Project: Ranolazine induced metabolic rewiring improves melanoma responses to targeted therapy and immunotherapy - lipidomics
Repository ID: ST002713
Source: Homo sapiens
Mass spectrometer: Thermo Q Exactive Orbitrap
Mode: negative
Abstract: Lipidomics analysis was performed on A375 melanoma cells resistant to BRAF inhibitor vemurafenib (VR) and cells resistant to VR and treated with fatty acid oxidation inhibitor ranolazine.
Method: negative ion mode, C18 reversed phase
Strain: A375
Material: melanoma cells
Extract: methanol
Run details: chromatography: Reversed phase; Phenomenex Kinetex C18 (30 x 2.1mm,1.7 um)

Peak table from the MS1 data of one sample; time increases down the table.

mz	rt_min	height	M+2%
510.2201	4.67	2.5e4	-
375.2396	4.67	2.4e4	-
415.1615	4.67	3.2e4	-
427.3072	4.67	2.6e4	-
469.2442	4.67	2.3e4	-
301.1445	4.67	2.3e4	-
461.2043	4.68	3.2e4	-
343.2494	4.68	3.1e4	-
304.0865	4.68	3.0e4	-
257.2126	4.68	2.9e4	-
531.2444	4.68	2.8e4	-
357.2654	4.68	2.7e4	-
411.2395	4.68	2.5e4	-
545.2598	4.68	2.5e4	-
335.1720	4.68	2.3e4	-
260.1224	4.68	2.2e4	-
247.1191	4.68	4.3e4	-
319.1403	4.68	3.5e4	-
371.2446	4.68	3.4e4	-
401.1457	4.68	2.5e4	-
547.3135	4.68	2.4e4	-
549.2922	4.68	2.3e4	-
374.1914	4.68	2.3e4	-
258.1432	4.68	2.2e4	-
359.1358	4.69	4.7e4	-
347.1357	4.69	3.6e4	-
232.9755	4.69	3.1e4	-
315.2182	4.69	2.7e4	-
371.2808	4.69	2.6e4	-
517.2298	4.69	2.5e4	-
459.1883	4.69	2.3e4	-
421.1870	4.69	2.1e4	-
471.2969	4.69	2.1e4	-
377.0863	4.70	4.9e4	-
189.0400	4.70	3.7e4	-
273.1712	4.70	3.4e4	-
300.1541	4.70	2.0e4	-
259.1190	4.70	1.7e5	-
360.2397	4.70	5.9e4	-
245.0669	4.70	3.6e4	-
327.1093	4.70	3.3e4	-
385.2967	4.70	2.9e4	-
203.0921	4.70	2.6e4	-
185.0452	4.70	2.5e4	-
552.2669	4.70	2.5e4	-
257.0672	4.70	2.3e4	-
189.0764	4.70	2.2e4	-
225.9266	4.71	1.3e5	-
213.0768	4.71	9.6e4	-
317.1249	4.71	7.2e4	-
404.1053	4.71	6.8e4	-
261.0984	4.71	4.7e4	-
218.8764	4.71	4.3e4	-
301.0934	4.71	3.4e4	-
198.9076	4.71	3.2e4	-
289.0937	4.71	3.0e4	-
191.8580	4.71	2.9e4	-
245.8950	4.72	1.8e5	-
209.9489	4.72	1.4e5	-
303.1092	4.72	5.5e4	-
275.1142	4.72	5.1e4	-
229.0718	4.72	4.4e4	-
190.8588	4.72	3.9e4	-
345.1197	4.72	3.1e4	-
247.8926	4.72	2.7e4	-
203.0557	4.72	2.6e4	-
232.0908	4.72	2.4e4	-
277.1298	4.72	2.3e4	-
144.8655	4.72	2.3e4	-
166.0502	4.72	1.9e4	-
313.0930	4.72	1.8e4	-
341.1095	4.72	1.6e5	-
231.9436	4.72	5.2e4	-
136.8907	4.72	3.2e4	-
129.0183	4.72	2.5e4	-
222.9518	4.72	2.5e4	-
1430.0133	4.72	2.4e4	-
210.9312	4.72	2.4e4	-
401.1306	4.72	2.2e4	-
219.9775	4.73	6.1e4	-
202.9871	4.73	5.9e4	-
1403.9974	4.73	3.3e4	-
192.9582	4.73	3.1e4	-
238.9690	4.73	3.0e4	-
185.9107	4.73	2.4e4	-
237.9504	4.73	2.1e4	-
175.0605	4.73	2.0e4	-
201.0252	4.74	1.7e5	-
243.9532	4.74	8.2e4	-
299.0068	4.74	4.7e4	-
247.0826	4.74	3.5e4	-
203.0229	4.74	3.2e4	-
219.0872	4.74	1.5e4	-
143.9905	4.74	1.0e5	-
181.9372	4.74	4.1e4	-
127.0002	4.74	3.4e4	-
337.2370	4.74	3.0e4	-
316.9795	4.74	2.8e4	-
288.8977	4.74	2.4e4	-
171.0266	4.74	2.2e4	-
